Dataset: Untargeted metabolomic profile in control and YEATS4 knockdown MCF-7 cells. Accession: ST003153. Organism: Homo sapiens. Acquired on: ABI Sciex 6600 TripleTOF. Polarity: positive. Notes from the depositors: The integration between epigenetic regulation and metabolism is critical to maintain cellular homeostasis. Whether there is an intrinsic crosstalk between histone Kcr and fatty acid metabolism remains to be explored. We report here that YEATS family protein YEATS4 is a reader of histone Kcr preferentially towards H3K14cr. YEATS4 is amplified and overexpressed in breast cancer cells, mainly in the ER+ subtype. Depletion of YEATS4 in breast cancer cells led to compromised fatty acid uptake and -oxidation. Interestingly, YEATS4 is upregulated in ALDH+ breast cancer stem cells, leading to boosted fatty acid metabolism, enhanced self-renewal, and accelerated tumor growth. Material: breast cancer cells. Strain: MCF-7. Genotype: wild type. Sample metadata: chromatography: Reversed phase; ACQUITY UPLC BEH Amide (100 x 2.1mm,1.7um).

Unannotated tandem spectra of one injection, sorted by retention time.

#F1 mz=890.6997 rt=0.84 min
main peaks (above 15% of base peak): m/z 184.0775, 813.6226, 754.5297, 758.7860
other peaks (below 15%): m/z 58.0672, 139.8687, 159.1388, 177.1949, 185.0914, 198.1629

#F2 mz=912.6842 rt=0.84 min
main peaks (above 15% of base peak): m/z 912.6712, 184.0813
other peaks (below 15%): m/z 890.7103, 410.4810, 877.9386, 83.0014, 85.9698, 86.0989, 113.0657, 125.0033

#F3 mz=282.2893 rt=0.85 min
main peaks (above 15% of base peak): m/z 274.2841, 256.2747
other peaks (below 15%): m/z 88.0779, 106.0890, 57.0702, 70.0643, 102.0931, 85.1003, 230.2545

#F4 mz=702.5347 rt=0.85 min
main peaks (above 15% of base peak): m/z 184.0775, 561.4993
other peaks (below 15%): m/z 66.0726, 86.1002, 174.8549, 185.8512, 212.7901, 242.0060, 262.1461, 262.9432

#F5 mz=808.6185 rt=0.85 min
main peaks (above 15% of base peak): m/z 808.6154, 184.0794
other peaks (below 15%): m/z 185.0818

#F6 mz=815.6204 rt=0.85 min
main peaks (above 15% of base peak): m/z 808.6194, 184.0794
other peaks (below 15%): m/z 815.6321

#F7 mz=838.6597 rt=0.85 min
main peaks (above 15% of base peak): m/z 838.6622, 184.0775, 262.0551
other peaks (below 15%): m/z 815.6402, 185.0799, 186.0869, 263.0685, 264.0564, 339.3065, 697.5642

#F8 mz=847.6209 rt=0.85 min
main peaks (above 15% of base peak): m/z 847.6277, 838.6703, 184.0737, 829.6109, 125.0018, 165.1099, 706.6243, 792.6141, 830.6232, 836.0595

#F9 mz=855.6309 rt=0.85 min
main peaks (above 15% of base peak): m/z 184.0794, 185.0818, 847.6318
other peaks (below 15%): m/z 333.7096, 651.4719, 672.5195, 837.5963, 72.0724, 124.9923, 125.8737

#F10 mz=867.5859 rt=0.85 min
main peaks (above 15% of base peak): m/z 855.6046, 385.2852, 184.0813, 726.6007, 773.7479, 796.5359, 849.5969
other peaks (below 15%): m/z 83.9246, 170.9116, 205.2563

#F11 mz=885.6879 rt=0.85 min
main peaks (above 15% of base peak): m/z 184.0794
other peaks (below 15%): m/z 185.0856, 86.0976, 385.3018, 726.5969, 867.6006, 882.9051, 149.1029, 170.8712, 204.9303

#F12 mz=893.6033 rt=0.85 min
main peaks (above 15% of base peak): m/z 885.6425, 184.0756
other peaks (below 15%): m/z 44.0552, 80.9491, 143.9805, 185.0761, 203.0976, 208.9026, 221.1906, 223.7416

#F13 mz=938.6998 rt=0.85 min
main peaks (above 15% of base peak): m/z 938.7020, 184.0794
other peaks (below 15%): m/z 838.6581, 893.6110, 40.9452, 94.0354, 194.9317, 231.1147, 267.3345, 274.1259

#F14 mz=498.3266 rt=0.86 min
main peaks (above 15% of base peak): m/z 376.2765
other peaks (below 15%): m/z 123.0594, 96.9841, 114.0151, 136.0605, 200.2157, 208.8741, 225.9627, 250.8167, 290.1360

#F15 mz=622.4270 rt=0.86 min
main peaks (above 15% of base peak): m/z 376.2765, 184.0794, 309.1971, 73.0312, 89.0606, 103.0781, 123.0563, 133.0901, 145.0059, 147.1069

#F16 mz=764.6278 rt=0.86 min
main peaks (above 15% of base peak): m/z 623.5298
other peaks (below 15%): m/z 184.0794, 704.5522, 339.2986, 185.0856, 44.0505, 125.0001, 187.0832, 320.2415, 337.2876

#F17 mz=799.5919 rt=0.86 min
main peaks (above 15% of base peak): m/z 623.5228, 184.0755, 136.0687
other peaks (below 15%): m/z 764.6076, 185.0856, 228.7896, 339.3116, 575.5258, 739.1403, 740.4781

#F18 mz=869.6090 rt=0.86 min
main peaks (above 15% of base peak): m/z 869.5967, 184.0794, 728.6021, 799.5967
other peaks (below 15%): m/z 82.9489, 123.0578, 208.9635, 385.2851, 780.5529, 810.5706

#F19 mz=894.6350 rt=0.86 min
main peaks (above 15% of base peak): m/z 184.0755, 330.3778, 422.3794, 460.7408, 477.7119, 517.8351, 593.3384, 753.6149, 869.6050, 876.6271

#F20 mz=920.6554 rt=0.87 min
main peaks (above 15% of base peak): m/z 902.6195, 152.0708, 221.0902, 410.0339, 889.0164, 195.8176, 207.0623, 218.2262, 219.8965, 235.9231

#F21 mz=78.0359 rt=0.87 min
main peaks (above 15% of base peak): m/z 52.0209, 46.7624, 55.1105, 58.4394, 60.7513, 74.4311, 40.0162, 41.0010, 41.9850, 43.0046

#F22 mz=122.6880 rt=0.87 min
main peaks (above 15% of base peak): m/z 80.0525, 78.0359
other peaks (below 15%): m/z 53.0405, 96.0467, 106.0311, 79.0435, 51.0243

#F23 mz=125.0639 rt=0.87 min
main peaks (above 15% of base peak): m/z 80.0513, 78.0347
other peaks (below 15%): m/z 123.0578, 53.0395, 82.0592, 106.0311, 81.0553, 52.0189, 125.0646, 96.0453

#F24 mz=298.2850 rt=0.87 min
main peaks (above 15% of base peak): m/z 136.0638, 67.0541, 78.0322, 79.0560, 80.0487, 81.0705, 82.0656, 95.0863, 145.0364, 280.2819

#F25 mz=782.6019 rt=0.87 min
main peaks (above 15% of base peak): m/z 782.6038, 184.0794
other peaks (below 15%): m/z 780.5961, 186.0811, 86.0988, 723.5276, 185.0875

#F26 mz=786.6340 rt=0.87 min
main peaks (above 15% of base peak): m/z 786.6349, 184.0813, 782.6077
other peaks (below 15%): m/z 185.0837, 86.1014

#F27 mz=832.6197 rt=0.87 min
main peaks (above 15% of base peak): m/z 832.6169, 786.6349, 184.0813
other peaks (below 15%): m/z 829.9993, 86.0988, 125.0033

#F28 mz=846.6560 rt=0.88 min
main peaks (above 15% of base peak): m/z 832.6210, 184.0794
other peaks (below 15%): m/z 791.5973, 63.9559, 98.9105, 155.9513, 166.0430, 185.0856, 210.0640, 272.1075

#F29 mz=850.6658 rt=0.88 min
main peaks (above 15% of base peak): m/z 184.0794, 846.6212, 832.6250, 199.1156, 791.6013
other peaks (below 15%): m/z 81.9637, 121.8324, 144.0463, 185.0722, 336.1709

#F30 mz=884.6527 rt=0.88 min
main peaks (above 15% of base peak): m/z 884.6596, 184.0813
other peaks (below 15%): m/z 385.2906, 847.5783, 850.6620, 71.0784, 86.0962, 185.0856, 185.8358, 199.9275

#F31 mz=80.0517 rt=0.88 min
main peaks (above 15% of base peak): m/z 80.0525, 53.0426
other peaks (below 15%): m/z 40.9983, 64.9635, 78.0371, 42.9936, 45.0127, 50.0164, 52.0027, 55.9630

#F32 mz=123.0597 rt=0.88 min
main peaks (above 15% of base peak): m/z 80.0525, 78.0359, 123.0594
other peaks (below 15%): m/z 53.0405, 96.0480, 106.0311, 79.0435

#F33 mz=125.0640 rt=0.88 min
main peaks (above 15% of base peak): m/z 80.0525, 78.0359, 123.0609
other peaks (below 15%): m/z 53.0385, 81.0528, 82.0605, 96.0467, 51.0253, 79.0410, 125.0646

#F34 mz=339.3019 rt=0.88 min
main peaks (above 15% of base peak): m/z 69.0703, 83.0898, 85.1015, 95.0891, 55.0531, 57.0352, 67.0541, 70.0678, 71.0867, 80.0550

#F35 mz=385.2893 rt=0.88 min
main peaks (above 15% of base peak): m/z 67.0575, 79.0610, 91.0571, 143.0915, 145.1092, 212.8925, 295.2162, 81.0667, 93.0771, 105.0709

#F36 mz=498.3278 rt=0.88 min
main peaks (above 15% of base peak): m/z 376.2711
other peaks (below 15%): m/z 123.0594, 52.0088, 66.0898, 88.8922, 99.8786, 185.8550, 197.0388, 206.9207, 209.1240

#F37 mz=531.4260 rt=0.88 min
main peaks (above 15% of base peak): m/z 376.2793, 105.0018, 73.0312, 123.0142, 345.2265
other peaks (below 15%): m/z 41.0316, 54.8947, 70.0619, 71.0891, 108.0580

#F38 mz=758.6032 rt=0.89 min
main peaks (above 15% of base peak): m/z 758.6038, 184.0813
other peaks (below 15%): m/z 756.5923

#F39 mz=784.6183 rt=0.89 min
main peaks (above 15% of base peak): m/z 758.6038, 784.6180, 184.0794
other peaks (below 15%): m/z 86.0975

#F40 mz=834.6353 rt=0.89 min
main peaks (above 15% of base peak): m/z 834.6417, 784.6102, 184.0794
other peaks (below 15%): m/z 185.0837, 86.0975, 125.0049, 186.0888, 71.0784, 262.0619, 325.1873

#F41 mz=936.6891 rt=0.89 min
main peaks (above 15% of base peak): m/z 834.6376, 184.0851
other peaks (below 15%): m/z 936.6834, 150.0000, 185.0913, 195.9907, 196.1304, 199.0759, 246.1931, 262.0414

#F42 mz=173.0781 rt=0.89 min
main peaks (above 15% of base peak): m/z 118.0707, 91.0544, 171.0567, 128.0558, 131.0647
other peaks (below 15%): m/z 55.0552, 69.0481, 77.0422, 96.0480, 103.0367

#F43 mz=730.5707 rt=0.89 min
main peaks (above 15% of base peak): m/z 184.0794, 730.5722
other peaks (below 15%): m/z 86.0975

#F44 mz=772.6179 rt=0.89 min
main peaks (above 15% of base peak): m/z 772.6144, 730.5684, 184.0813
other peaks (below 15%): m/z 86.0975

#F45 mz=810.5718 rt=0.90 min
main peaks (above 15% of base peak): m/z 184.0813, 772.6183
other peaks (below 15%): m/z 185.0818, 262.0619, 186.0850, 808.1117, 86.1027, 104.1123, 125.0064, 311.2715

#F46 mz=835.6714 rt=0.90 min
main peaks (above 15% of base peak): m/z 184.0794, 810.6346
other peaks (below 15%): m/z 185.0798, 262.0573, 86.1014, 166.1299, 343.0366, 620.4034, 621.1843, 776.5335

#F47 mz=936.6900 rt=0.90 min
main peaks (above 15% of base peak): m/z 835.6448, 936.6834, 184.0755
other peaks (below 15%): m/z 185.0818, 429.4417, 850.7850, 885.9349, 933.7823, 177.0377, 182.0827

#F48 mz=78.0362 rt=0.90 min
main peaks (above 15% of base peak): m/z 52.0178, 51.0232, 73.9975, 40.2003, 40.8283, 42.0104, 42.1298, 42.7809, 45.6475, 47.1301

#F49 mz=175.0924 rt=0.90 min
main peaks (above 15% of base peak): m/z 132.0478, 130.0705, 44.0495
other peaks (below 15%): m/z 104.0490, 77.0408, 105.0362, 118.0674, 128.0524, 158.0695, 103.0565

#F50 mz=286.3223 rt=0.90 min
main peaks (above 15% of base peak): m/z 230.2562, 286.3251
other peaks (below 15%): m/z 62.0605, 132.0510, 212.2406, 57.0722, 69.0363, 95.0875, 67.0574, 81.0716

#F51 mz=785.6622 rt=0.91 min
main peaks (above 15% of base peak): m/z 184.0809, 185.0814
other peaks (below 15%): m/z 663.4811, 123.0592, 607.4037, 86.0987, 726.5045, 125.0031, 186.0808, 783.2040

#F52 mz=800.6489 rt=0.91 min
main peaks (above 15% of base peak): m/z 785.6168, 184.0790
other peaks (below 15%): m/z 741.4791, 663.4738, 136.0652, 185.0833, 353.2308, 382.2972, 607.4107, 636.0914

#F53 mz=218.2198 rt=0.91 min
main peaks (above 15% of base peak): m/z 88.0764, 144.0882, 70.0677, 102.0915, 112.0531, 145.0784, 218.2217
other peaks (below 15%): m/z 43.0562, 55.0102, 57.0701

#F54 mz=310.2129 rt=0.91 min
main peaks (above 15% of base peak): m/z 310.2156, 101.0589, 180.0683, 236.1321, 106.0873, 130.0673, 138.0543, 198.0913, 254.1502, 280.1591

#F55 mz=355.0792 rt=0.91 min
main peaks (above 15% of base peak): m/z 261.0273, 274.1044, 153.0061
other peaks (below 15%): m/z 109.0315, 141.0743, 181.0673, 197.0641, 202.0870, 211.0302, 273.0978

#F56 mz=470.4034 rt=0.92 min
main peaks (above 15% of base peak): m/z 381.3306, 399.3439, 417.3507, 363.3203
other peaks (below 15%): m/z 71.0842, 109.1092, 145.1055, 241.2082, 253.2101, 255.2201

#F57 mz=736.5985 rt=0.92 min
main peaks (above 15% of base peak): m/z 595.4993, 184.0771
other peaks (below 15%): m/z 311.2759, 185.0814, 186.0846, 44.0513, 187.0829, 188.0818, 201.1611, 218.8158

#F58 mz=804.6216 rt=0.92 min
main peaks (above 15% of base peak): m/z 184.0771
other peaks (below 15%): m/z 595.4959, 745.5104, 736.6002, 650.5311, 86.0948, 112.9116, 185.0967, 235.9183, 311.2585

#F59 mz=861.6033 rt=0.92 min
main peaks (above 15% of base peak): m/z 184.0771, 804.5944
other peaks (below 15%): m/z 185.0814, 86.1000, 138.9740, 230.8814, 235.2906, 663.5679, 843.4535, 170.9572

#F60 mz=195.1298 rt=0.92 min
main peaks (above 15% of base peak): m/z 45.0352, 48.0404, 48.9634, 80.0385, 81.0741, 88.9238, 89.0644, 111.0452, 138.0972, 147.8917

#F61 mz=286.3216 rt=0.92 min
main peaks (above 15% of base peak): m/z 274.2812, 230.2561, 106.0873
other peaks (below 15%): m/z 256.2741, 212.2467, 88.0751, 62.0605, 70.0665, 85.1066, 44.0495

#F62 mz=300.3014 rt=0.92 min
main peaks (above 15% of base peak): m/z 282.2871, 69.0702, 56.0501, 252.2784, 264.2797, 67.0551, 81.0728, 83.0883, 109.1048, 230.2540

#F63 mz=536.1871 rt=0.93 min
main peaks (above 15% of base peak): m/z 281.0606, 415.0569, 147.0708, 221.0897, 341.0294, 503.1265
other peaks (below 15%): m/z 73.0491, 299.0649, 326.9935, 149.0510

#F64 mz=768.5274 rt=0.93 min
main peaks (above 15% of base peak): m/z 184.0809, 627.5531, 728.5588
other peaks (below 15%): m/z 626.5396, 625.5304, 86.0987, 95.9349, 185.0928, 239.1434, 341.3227

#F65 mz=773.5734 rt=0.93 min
main peaks (above 15% of base peak): m/z 184.0809, 768.5789
other peaks (below 15%): m/z 185.0871, 627.5707, 187.9450, 257.9190, 709.5620, 771.2657, 130.1714, 149.0047

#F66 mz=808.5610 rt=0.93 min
main peaks (above 15% of base peak): m/z 184.0809, 785.6166
other peaks (below 15%): m/z 185.0833, 806.1456

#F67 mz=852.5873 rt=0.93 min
main peaks (above 15% of base peak): m/z 808.6175, 184.0790
other peaks (below 15%): m/z 754.5820, 359.6916, 534.7307, 749.5447, 806.1656, 810.7009, 834.5790, 158.8496

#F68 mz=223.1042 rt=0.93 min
main peaks (above 15% of base peak): m/z 149.0322, 65.0427, 121.0330, 81.9674, 98.0025, 112.0530, 120.0471, 123.0560, 160.0492, 180.0853

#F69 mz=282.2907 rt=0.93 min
main peaks (above 15% of base peak): m/z 69.0725, 83.0845, 101.0603, 223.9955, 58.0285, 59.0489, 66.0394, 67.0574, 71.0890, 79.0546

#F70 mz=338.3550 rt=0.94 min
main peaks (above 15% of base peak): m/z 101.0617, 125.1366, 135.1193, 43.0571, 66.9481, 71.0866, 72.0639, 73.0179, 81.0665, 83.0922

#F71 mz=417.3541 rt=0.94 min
main peaks (above 15% of base peak): m/z 399.3297, 57.0711, 269.7336, 363.3176, 381.3332, 49.9060, 52.0066, 81.0741, 95.0738, 99.8644

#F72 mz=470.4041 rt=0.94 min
main peaks (above 15% of base peak): m/z 381.3360, 399.3382, 417.3506, 363.3283
other peaks (below 15%): m/z 77.0223, 253.2101, 283.2419, 68.9289, 81.0716, 98.0289

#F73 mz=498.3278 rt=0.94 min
main peaks (above 15% of base peak): m/z 376.2703, 123.0576, 399.3494
other peaks (below 15%): m/z 43.0469, 83.9656, 122.1317, 124.9559, 137.1558, 162.9496, 183.7759

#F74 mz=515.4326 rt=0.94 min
main peaks (above 15% of base peak): m/z 143.0189, 376.2785, 161.0268, 196.8786, 55.0217, 60.0183, 73.0011, 79.9618, 89.0113, 92.0021

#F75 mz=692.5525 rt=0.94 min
main peaks (above 15% of base peak): m/z 184.0790, 692.5533, 83.9398, 185.0871
other peaks (below 15%): m/z 40.0410, 60.0467, 94.0379, 125.0046, 142.8929, 143.0105

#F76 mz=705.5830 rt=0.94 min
main peaks (above 15% of base peak): m/z 184.0790, 185.0852
other peaks (below 15%): m/z 692.5681, 74.0676, 83.0333, 87.0978, 141.9620, 162.1827, 172.0743, 182.1051

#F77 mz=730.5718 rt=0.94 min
main peaks (above 15% of base peak): m/z 184.0809, 730.5745
other peaks (below 15%): m/z 86.0987

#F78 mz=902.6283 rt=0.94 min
main peaks (above 15% of base peak): m/z 730.5783, 184.0809
other peaks (below 15%): m/z 759.6245, 847.6134

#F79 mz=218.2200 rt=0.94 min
main peaks (above 15% of base peak): m/z 218.2174, 70.0665, 102.0928, 88.0816, 44.0522, 106.0887, 144.0881, 145.0800, 200.2152
other peaks (below 15%): m/z 43.0571

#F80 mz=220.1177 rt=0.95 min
main peaks (above 15% of base peak): m/z 157.0779, 130.0736, 185.0775, 203.0890, 69.0690, 145.0800, 147.0656, 42.0669, 43.0082, 44.0513

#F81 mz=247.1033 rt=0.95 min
main peaks (above 15% of base peak): m/z 136.0667, 123.0622, 80.0523, 124.0682, 82.0692, 84.0519, 108.0489, 125.0737, 130.0688, 146.0601

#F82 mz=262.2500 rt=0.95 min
main peaks (above 15% of base peak): m/z 200.2093, 70.0688, 83.0486, 117.0662, 136.0618, 142.1680, 147.0571, 157.0779, 232.2800, 234.0869

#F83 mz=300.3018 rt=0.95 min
main peaks (above 15% of base peak): m/z 282.2870, 252.2760, 56.0491, 83.0870, 93.0741, 264.2841, 67.0562, 69.0736, 81.0703, 95.0875

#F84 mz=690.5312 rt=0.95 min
main peaks (above 15% of base peak): m/z 184.0789, 282.2846, 549.5073, 69.0725, 181.8851, 264.2773
other peaks (below 15%): m/z 150.9840, 153.9217, 175.0291, 205.0404

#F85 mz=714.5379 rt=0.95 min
main peaks (above 15% of base peak): m/z 573.5066
other peaks (below 15%): m/z 184.0808, 44.0522, 330.2058, 434.2799, 460.3113, 213.1238, 213.9452, 215.1783, 263.1065

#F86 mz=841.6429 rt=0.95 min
main peaks (above 15% of base peak): m/z 770.6097, 841.6417, 700.5683, 184.0808, 618.3767, 782.5861, 807.6104
other peaks (below 15%): m/z 153.0077, 161.0553, 172.0171

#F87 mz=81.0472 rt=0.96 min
main peaks (above 15% of base peak): m/z 40.0205, 54.0430, 65.9937, 41.0432, 64.9826, 74.0482, 43.0100, 44.0457, 46.9797, 52.0198

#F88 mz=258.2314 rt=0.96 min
main peaks (above 15% of base peak): m/z 143.0894, 45.0324, 65.9663, 104.0575, 109.1033, 128.1478, 157.0885, 198.0971, 202.2187, 207.2296

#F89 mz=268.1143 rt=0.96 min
main peaks (above 15% of base peak): m/z 136.0651, 223.9764
other peaks (below 15%): m/z 59.0511, 57.0371, 73.0287, 87.0466, 41.0387, 45.0352, 48.9535, 56.0670

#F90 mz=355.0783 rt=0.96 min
main peaks (above 15% of base peak): m/z 261.0294, 355.0792, 153.0025
other peaks (below 15%): m/z 271.0831, 273.1069, 274.1158, 47.9781, 87.0466, 136.0618, 156.9441

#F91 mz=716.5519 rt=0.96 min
main peaks (above 15% of base peak): m/z 575.5277, 184.0751, 716.5568, 704.5467
other peaks (below 15%): m/z 44.0504, 311.2732, 462.2945, 573.7624, 655.4326

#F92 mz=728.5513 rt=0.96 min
main peaks (above 15% of base peak): m/z 184.0789, 728.5509
other peaks (below 15%): m/z 575.5244, 587.5247, 716.5681, 86.0960, 125.0030, 80.9754, 315.9821, 340.1111

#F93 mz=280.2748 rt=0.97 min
main peaks (above 15% of base peak): m/z 150.0290, 149.0288, 57.0722, 202.0591
other peaks (below 15%): m/z 201.0555, 58.0746, 93.0363, 101.0604, 121.0347, 122.0448

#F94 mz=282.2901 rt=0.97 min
main peaks (above 15% of base peak): m/z 282.2873, 56.0523, 81.0678, 83.0858, 95.0903, 150.0307, 55.0541, 57.0722, 67.0563, 82.0667

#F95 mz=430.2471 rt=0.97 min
main peaks (above 15% of base peak): m/z 185.0968, 256.1325
other peaks (below 15%): m/z 228.1456, 175.1093, 85.1027, 104.0705, 115.0919, 136.0800, 143.0913, 327.1767

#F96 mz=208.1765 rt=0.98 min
main peaks (above 15% of base peak): m/z 193.1538, 91.0596, 192.1453, 59.0533, 117.0739
other peaks (below 15%): m/z 57.0340, 69.0749, 71.0760, 81.0716, 106.0743

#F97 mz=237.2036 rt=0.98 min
main peaks (above 15% of base peak): m/z 125.0754, 108.0447, 208.1757, 59.0511
other peaks (below 15%): m/z 55.0541, 80.0310, 87.0415, 97.0546, 107.0652, 115.0301

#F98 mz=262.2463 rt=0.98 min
main peaks (above 15% of base peak): m/z 88.0778, 71.0914, 125.0770, 146.0637, 200.2135, 244.2319, 70.0724, 89.9673, 102.0958, 131.0420

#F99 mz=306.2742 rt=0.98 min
main peaks (above 15% of base peak): m/z 288.1306, 186.1902, 200.2075, 204.1682, 244.2341, 57.0701, 70.9871, 73.0636, 74.0652, 89.0923

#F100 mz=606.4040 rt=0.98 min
main peaks (above 15% of base peak): m/z 98.8936, 184.0867, 279.2472, 346.9228, 527.1954, 531.0132, 133.8319, 156.8985, 179.0741, 187.2329
